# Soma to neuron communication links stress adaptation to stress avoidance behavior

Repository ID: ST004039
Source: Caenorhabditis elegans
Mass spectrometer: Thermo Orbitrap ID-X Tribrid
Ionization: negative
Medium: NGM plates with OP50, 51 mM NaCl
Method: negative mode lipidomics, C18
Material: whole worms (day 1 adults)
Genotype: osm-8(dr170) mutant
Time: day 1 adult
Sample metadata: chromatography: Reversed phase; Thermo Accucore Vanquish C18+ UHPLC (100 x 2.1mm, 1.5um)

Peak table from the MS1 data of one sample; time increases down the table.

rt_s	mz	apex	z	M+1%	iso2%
1042	789.5645	4.8e4	-	-	-
1042	330.1638	4.6e4	-	-	-
1042	429.1763	4.5e4	-	-	-
1042	369.2279	4.3e4	-	-	-
1042	551.2706	4.3e4	-	-	-
1042	301.0928	4.0e4	-	-	-
1042	529.3015	3.7e4	-	-	-
1042	591.3023	3.7e4	-	-	-
1044	824.5776	2.3e5	1	48	-
1044	1000.7353	1.2e5	1	85	-
1044	401.2541	5.7e4	-	-	-
1044	807.5867	5.2e4	-	-	-
1044	339.1810	4.9e4	-	-	-
1044	591.3382	4.7e4	-	-	-
1044	479.2495	4.6e4	-	-	-
1044	290.9687	4.5e4	-	-	-
1044	434.2110	4.3e4	-	-	-
1044	577.3226	4.2e4	-	-	-
1044	470.1877	4.2e4	-	-	-
1044	388.2054	3.9e4	-	-	-
1044	510.2186	3.9e4	-	-	-
1044	498.2188	3.8e4	-	-	-
1044	517.2287	3.8e4	-	-	-
1044	494.2236	3.7e4	-	-	-
1045	547.3123	5.6e4	-	-	-
1045	475.2907	5.4e4	-	-	-
1045	828.6002	5.0e4	-	-	-
1045	535.3123	4.9e4	-	-	-
1045	294.1790	4.9e4	-	-	-
1045	529.2649	4.3e4	-	-	-
1045	485.2752	4.1e4	-	-	-
1045	359.2436	3.9e4	-	-	-
1045	483.3686	3.8e4	-	-	-
1045	295.1186	3.7e4	-	-	-
1047	971.7026	1.2e5	1	50	-
1047	623.5725	7.0e4	-	-	-
1048	667.5515	1.4e5	1	44	-
1048	387.2384	4.8e4	-	-	-
1048	289.0928	4.2e4	-	-	-
1050	757.6220	2.1e5	-	-	-
1050	760.5856	1.8e5	1	41	-
1050	845.6895	6.8e4	-	-	-
1051	311.1499	6.5e4	-	-	-
1053	770.6062	2.5e5	1	48	-
1053	730.5471	2.3e5	1	47	-
1053	703.5280	1.1e5	-	-	-
1053	789.5877	6.8e4	-	-	-
1053	1003.7290	6.0e4	-	-	-
1053	340.2935	4.0e4	-	-	-
1054	672.5699	1.7e5	-	-	-
1054	258.1062	4.3e4	-	-	-
1056	908.5960	1.5e5	1	58	-
1056	807.5862	1.1e5	-	-	-
1056	787.6318	8.5e4	-	-	-
1056	829.5685	7.6e4	-	-	-
1056	289.1655	7.4e4	-	-	-
1056	392.1559	3.9e4	-	-	-
1057	888.6689	1.4e5	-	-	-
1057	657.5783	1.0e5	-	-	-
1057	705.5674	7.6e4	-	-	-
1057	273.1707	4.9e4	-	-	-
1057	754.5674	4.4e4	-	-	-
1060	687.5889	1.5e5	-	-	-
1060	988.7360	1.4e5	-	-	-
1060	624.5931	1.0e5	-	-	-
1060	784.5753	4.6e4	-	-	-
1060	455.2285	3.7e4	-	-	-
1062	868.6034	1.7e5	1	51	-
1062	838.5932	1.4e5	1	47	-
1062	890.6759	6.3e4	-	-	-
1062	387.2748	4.1e4	-	-	-
1064	824.6163	2.0e5	-	-	-
1064	732.5908	7.5e4	-	-	-
1064	289.0344	4.3e4	-	-	-
1064	270.2154	3.9e4	-	-	-
1065	720.5753	2.6e5	1	39	-
1065	652.5882	2.0e5	-	-	-
1065	748.6066	1.9e5	1	53	-
1065	682.5987	1.7e5	-	-	-
1065	782.6508	1.4e5	1	75	-
1065	752.6403	1.2e5	1	42	-
1065	861.7053	1.2e5	1	41	-
1065	756.5429	7.9e4	-	-	-
1065	649.5886	6.4e4	-	-	-
1065	305.1240	5.3e4	-	-	-
1065	295.2278	5.1e4	-	-	-
1065	405.2490	4.3e4	-	-	-
1065	427.2697	4.1e4	-	-	-
1065	467.3027	4.0e4	-	-	-
1067	766.6558	1.1e5	-	-	-
1067	796.6660	1.0e5	-	-	-
1067	712.6088	9.6e4	-	-	-
1067	786.5526	6.8e4	-	-	-
1067	806.5546	6.7e4	-	-	-
1067	728.5592	5.7e4	-	-	-
1067	860.6198	5.6e4	-	-	-
1067	559.3121	4.3e4	-	-	-
1068	804.4481	1.8e5	-	-	-
1068	297.0470	9.9e4	-	-	-
1068	346.1585	5.1e4	-	-	-
1068	316.9787	4.7e4	-	-	-
1068	563.2707	4.0e4	-	-	-
1068	469.3532	3.8e4	-	-	-
1070	669.5227	4.7e4	-	-	-
1070	391.2333	4.2e4	-	-	-
1073	782.6121	1.7e5	-	-	-
1073	873.7055	1.5e5	1	37	-
1073	814.6770	1.0e5	-	-	-
1073	360.1742	6.7e4	-	-	-
1073	842.6712	4.6e4	-	-	-
1073	267.1601	4.3e4	-	-	-
1073	397.2592	3.9e4	-	-	-
1073	376.1691	3.8e4	-	-	-
1074	826.6757	1.8e5	-	-	-
1074	868.6037	1.7e5	1	62	-
1074	889.6722	1.6e5	1	66	-
1074	968.7007	1.6e5	1	66	-
1074	862.6534	1.1e5	-	-	-
1074	840.6091	9.9e4	-	-	-
1074	620.5621	9.4e4	-	-	-
1074	668.5555	5.3e4	-	-	-
1076	371.2799	4.8e4	-	-	-
1077	985.7188	8.1e4	1	56	-
1077	902.6843	4.8e4	-	-	-
1077	257.2121	3.8e4	-	-	-
1079	812.6166	8.7e4	1	58	-
1079	311.2590	6.0e4	-	-	-
1080	437.4361	1.8e5	-	-	-
1080	858.7023	9.3e4	-	-	-
1080	774.6008	6.4e4	-	-	-
1080	395.3163	3.9e4	-	-	-
1080	501.2335	3.7e4	-	-	-
1083	935.7423	1.1e5	1	65	-
1083	371.2435	5.0e4	-	-	-
1083	454.1927	4.4e4	-	-	-
1083	743.5818	3.7e4	-	-	-
1085	978.7515	1.0e5	-	-	-
1085	507.3540	4.7e4	-	-	-
1085	416.0217	3.9e4	-	-	-
1086	367.0385	4.0e4	-	-	-
1086	301.0928	3.9e4	-	-	-
1088	366.2704	3.7e4	-	-	-
1089	768.5813	1.5e5	-	-	-
1089	644.5752	1.4e5	-	-	-
1089	736.6455	9.7e4	-	-	-
1089	730.6349	9.2e4	-	-	-
1089	608.5971	6.5e4	-	-	-
1089	903.6877	6.1e4	-	-	-
1089	367.2487	4.0e4	-	-	-
1091	882.6193	1.3e5	-	-	-
1092	1002.7515	2.6e5	1	80	21
1092	698.6298	1.6e5	1	47	-
1092	381.0089	3.8e4	-	-	-
1094	297.0470	2.5e5	-	-	-
1094	770.3628	1.6e5	-	-	-
1094	952.7361	1.1e5	-	-	-
1094	487.2180	5.0e4	-	-	-
1094	297.0959	4.8e4	-	-	-
1094	411.3476	4.4e4	-	-	-
1094	469.0289	3.8e4	-	-	-
1096	387.0257	1.4e5	-	-	-
1096	656.5748	1.0e5	-	-	-
1096	395.1918	9.7e4	-	-	-
1096	317.9766	8.2e4	-	-	-
1096	521.2600	7.9e4	-	-	-
1096	494.2235	7.0e4	-	-	-
1096	358.1949	6.9e4	-	-	-
1096	470.1877	6.5e4	-	-	-
1096	561.2914	6.4e4	-	-	-
1096	355.2486	5.9e4	-	-	-
1096	399.2750	5.5e4	-	-	-
1096	325.2746	5.0e4	-	-	-
1096	355.2122	4.7e4	-	-	-
1096	448.2267	4.7e4	-	-	-
1096	436.1820	4.6e4	-	-	-
1096	837.6060	4.3e4	-	-	-
1096	466.1929	4.1e4	-	-	-
1096	399.9794	3.9e4	-	-	-
1096	404.2005	3.8e4	-	-	-
1096	450.1976	3.7e4	-	-	-
1096	591.3385	3.7e4	-	-	-
1097	800.5684	2.3e5	-	-	-
1097	726.6242	1.9e5	-	-	-
1097	666.6040	1.4e5	-	-	-
1097	711.5922	1.4e5	-	-	-
1097	742.6183	1.2e5	-	-	-
1097	271.2278	1.0e5	-	-	-
1097	299.0060	8.5e4	-	-	-
1097	575.3072	8.2e4	-	-	-
1097	739.6210	8.2e4	-	-	-
1097	740.6407	6.5e4	-	-	-
1097	551.2707	6.3e4	-	-	-
1097	283.0285	5.9e4	-	-	-
1097	515.2495	5.2e4	-	-	-
1097	362.1899	5.2e4	-	-	-
1097	507.2447	5.1e4	-	-	-
1097	479.2492	5.0e4	-	-	-
1097	330.1638	4.6e4	-	-	-
1097	452.1770	4.6e4	-	-	-
1097	485.2389	4.3e4	-	-	-
1097	388.2055	4.3e4	-	-	-
1097	441.3219	4.3e4	-	-	-
1097	350.1606	4.3e4	-	-	-
1097	434.2110	4.2e4	-	-	-
1097	535.3122	4.0e4	-	-	-
1097	437.2025	3.8e4	-	-	-
1097	423.3838	3.7e4	-	-	-
1099	917.7312	2.0e5	1	54	-
1099	824.6606	1.9e5	1	63	-
1099	874.6357	1.0e5	-	-	-
1099	347.1344	7.5e4	-	-	-
1099	537.2549	4.8e4	-	-	-
1099	501.2336	4.7e4	-	-	-
1099	491.2858	4.4e4	-	-	-
1099	457.3167	3.8e4	-	-	-
1100	758.5781	1.2e5	-	-	-
1100	498.2189	4.5e4	-	-	-
1100	290.1325	4.4e4	-	-	-
1100	327.1084	3.8e4	-	-	-
1100	415.2697	3.8e4	-	-	-
1102	683.6381	2.5e5	-	-	-
1102	718.6114	2.3e5	-	-	-
1102	982.7167	1.4e5	1	61	-
1102	840.6907	8.1e4	-	-	-
1103	887.7216	8.3e4	1	60	-
1103	708.6144	7.6e4	-	-	-
1103	772.6215	3.9e4	-	-	-
1103	301.0928	3.8e4	-	-	-
1105	826.6327	5.5e4	-	-	-
1106	966.7517	1.6e5	1	71	29
1106	932.7400	1.4e5	1	78	-
1106	1016.7678	1.1e5	1	62	-
1106	258.0230	3.9e4	-	-	-
1108	940.7361	8.6e4	-	-	-
1108	1014.7502	4.2e4	-	-	-
1109	383.2435	3.9e4	-	-	-
1111	949.7572	7.5e4	-	-	-
1111	383.2799	6.4e4	-	-	-
1111	347.2071	5.3e4	-	-	-
1111	1004.7673	4.0e4	-	-	-
1111	341.1234	3.9e4	-	-	-
1112	771.4779	1.6e5	2	88	-
1112	343.2486	5.2e4	-	-	-
1112	270.2154	4.7e4	-	-	-
1112	731.5595	4.5e4	-	-	-
1112	405.2490	4.2e4	-	-	-
1112	381.0089	4.0e4	-	-	-
1112	427.3062	4.0e4	-	-	-
1112	376.1690	3.8e4	-	-	-
1112	441.2490	3.7e4	-	-	-
1112	339.2537	3.7e4	-	-	-
1114	697.6093	2.0e5	-	-	-
1114	707.5825	1.9e5	1	63	-
1114	806.6482	1.9e5	-	-	-
1114	533.4547	8.4e4	-	-	-
1114	876.6469	8.0e4	1	74	-
1114	383.2072	5.1e4	-	-	-
1114	369.2643	4.9e4	-	-	-
1114	325.3110	4.8e4	-	-	-
1114	510.2189	4.2e4	-	-	-
1114	258.1426	4.1e4	-	-	-
1115	253.1808	4.5e4	-	-	-
1115	340.2934	4.0e4	-	-	-
1117	757.6748	2.5e5	-	-	-
1117	992.7672	6.5e4	1	55	-
1118	297.0470	1.5e5	-	-	-
1118	685.6095	1.4e5	-	-	-
1120	954.7516	2.0e5	1	70	-
1121	652.6243	1.1e5	-	-	-
1121	901.7370	5.1e4	-	-	-
1123	832.4789	1.7e5	-	-	-
1123	703.6011	9.8e4	-	-	-
1123	413.2541	3.8e4	-	-	-
1123	321.1918	3.8e4	-	-	-
1124	786.6608	2.6e5	1	56	-
1124	305.0229	1.9e5	-	-	-
1124	756.6505	1.7e5	-	-	-
1124	634.6115	1.2e5	-	-	-
1124	776.6376	9.6e4	-	-	-
1124	748.6063	5.9e4	-	-	-
1124	1493.9485	5.9e4	1	89	-
1124	413.1814	5.8e4	-	-	-
1124	391.2334	5.6e4	-	-	-
1124	418.2160	5.1e4	-	-	-
1124	415.3062	4.3e4	-	-	-
1124	300.1532	4.3e4	-	-	-
1126	814.6319	2.2e5	1	48	-
1126	838.6748	1.2e5	1	55	-
1126	988.7719	3.9e4	1	97	-
1126	623.5729	3.7e4	-	-	-
1126	721.5987	3.7e4	-	-	-
1127	732.6271	2.4e5	1	50	31
1127	856.6325	1.3e5	1	65	-
1127	1006.7832	6.7e4	-	-	-
1129	1028.7673	2.3e5	1	65	-
1129	437.2025	3.8e4	-	-	-
1130	946.7551	1.1e5	-	-	-
1130	1002.7515	1.0e5	-	-	-
1130	759.4778	8.9e4	2	89	-
1130	695.5829	6.5e4	-	-	-
1132	465.4673	2.2e5	-	-	-
1132	968.7675	1.5e5	-	-	-
1135	788.6451	2.7e5	1	56	-
1135	772.4857	1.8e5	2	132	-
1135	980.7673	1.6e5	-	-	-
1135	1030.7820	1.2e5	1	59	-
1135	455.2284	4.9e4	-	-	-
1138	714.6167	2.5e5	-	-	-
1138	392.1559	4.1e4	-	-	-
1140	297.0471	1.5e5	-	-	-
1140	838.6219	1.2e5	-	-	-
1140	828.6480	6.1e4	1	61	-
1140	341.1234	4.8e4	-	-	-
1140	450.1977	4.3e4	-	-	-
1141	261.0978	5.9e4	-	-	-
1141	367.0383	4.5e4	-	-	-
1143	1016.7672	1.8e5	1	72	-
1143	479.4831	3.8e4	-	-	-
1144	699.6254	1.5e5	-	-	-
1144	465.4674	1.2e5	-	-	-
1144	1004.7673	5.8e4	1	64	-
1144	473.2175	4.0e4	-	-	-
1146	655.5878	1.8e5	-	-	-
1146	726.6613	1.3e5	-	-	-
1146	1495.9635	6.7e4	1	106	-
1146	966.7509	6.2e4	-	-	-
1146	385.2956	4.0e4	-	-	-
1147	968.7667	1.7e5	1	67	-
1147	659.5385	1.4e5	-	-	-
1147	416.0216	5.9e4	-	-	-
1147	475.2907	4.2e4	-	-	-
1147	431.2646	3.9e4	-	-	-
1149	820.6640	1.8e5	1	66	-
1149	838.6220	1.7e5	-	-	-
1149	741.6818	1.6e5	-	-	-
1149	686.5571	1.3e5	-	-	-
1149	800.6766	1.2e5	-	-	-
1149	325.1291	5.1e4	-	-	-
1150	773.6615	1.9e5	1	46	-
1150	964.7721	1.8e5	1	62	-
1150	711.6251	1.4e5	-	-	-
1150	746.6427	1.0e5	-	-	-
1150	783.6349	4.5e4	-	-	-
1152	760.4859	1.4e5	2	83	-
1152	852.6901	5.5e4	-	-	-
1152	353.2694	4.2e4	-	-	-
1153	854.6633	9.4e4	-	-	-
1153	992.7671	5.8e4	-	-	-
1153	940.7725	5.5e4	1	67	-
1156	1008.7981	1.8e5	1	58	-
1156	954.7514	8.2e4	1	88	-
1158	297.0470	1.4e5	-	-	-
1158	774.9985	4.8e4	-	-	-
1160	773.4935	2.0e5	2	90	-
1160	990.7880	5.9e4	1	89	-
1161	316.9787	3.7e4	-	-	-
1163	728.6324	2.1e5	-	-	-
1163	1006.7828	1.7e5	1	63	-
1164	981.7711	8.9e4	-	-	-
1164	366.2703	5.4e4	-	-	-
1166	283.2559	5.2e4	-	-	-
1166	283.2734	4.1e4	-	-	-
1166	283.0285	4.0e4	-	-	-
1166	563.2706	3.8e4	-	-	-
1166	469.0288	3.8e4	-	-	-
1166	397.2228	3.8e4	-	-	-
1167	740.6768	1.8e5	-	-	-
1167	978.7883	1.0e5	1	58	-
1167	413.3269	3.8e4	-	-	-
1167	367.2486	3.8e4	-	-	-
1169	952.7725	1.3e5	1	56	-
1169	860.5100	1.3e5	-	-	-
1169	1018.7824	6.0e4	1	72	-
1169	1497.9797	5.8e4	1	91	-
1169	515.2494	4.7e4	-	-	-
1170	980.7668	1.5e5	-	-	-
1170	257.1756	6.1e4	-	-	-
1172	842.6630	1.2e5	1	40	-
1173	297.0470	1.7e5	-	-	-
1173	339.2537	4.2e4	-	-	-
1175	419.2646	4.8e4	-	-	-
1175	295.1186	4.0e4	-	-	-
1176	954.7877	2.0e5	1	55	-
1176	761.4935	1.1e5	2	86	-
1176	792.6895	5.4e4	-	-	-
1176	591.3020	4.5e4	-	-	-
1176	591.3384	3.7e4	-	-	-
1176	575.3433	3.7e4	-	-	-
1178	723.6135	5.1e4	-	-	-
1178	273.1707	4.5e4	-	-	-
1179	365.2670	2.0e5	-	-	-
1179	774.5014	1.1e5	2	109	-
1179	1076.7862	5.3e4	-	-	-
1179	285.0355	4.8e4	-	-	-
1179	437.2025	4.6e4	-	-	-
1179	403.2698	4.3e4	-	-	-
1179	438.1978	4.1e4	-	-	-
1179	432.2317	4.0e4	-	-	-
1181	583.5126	2.1e5	1	41	-
1181	1022.8138	1.8e5	1	63	-
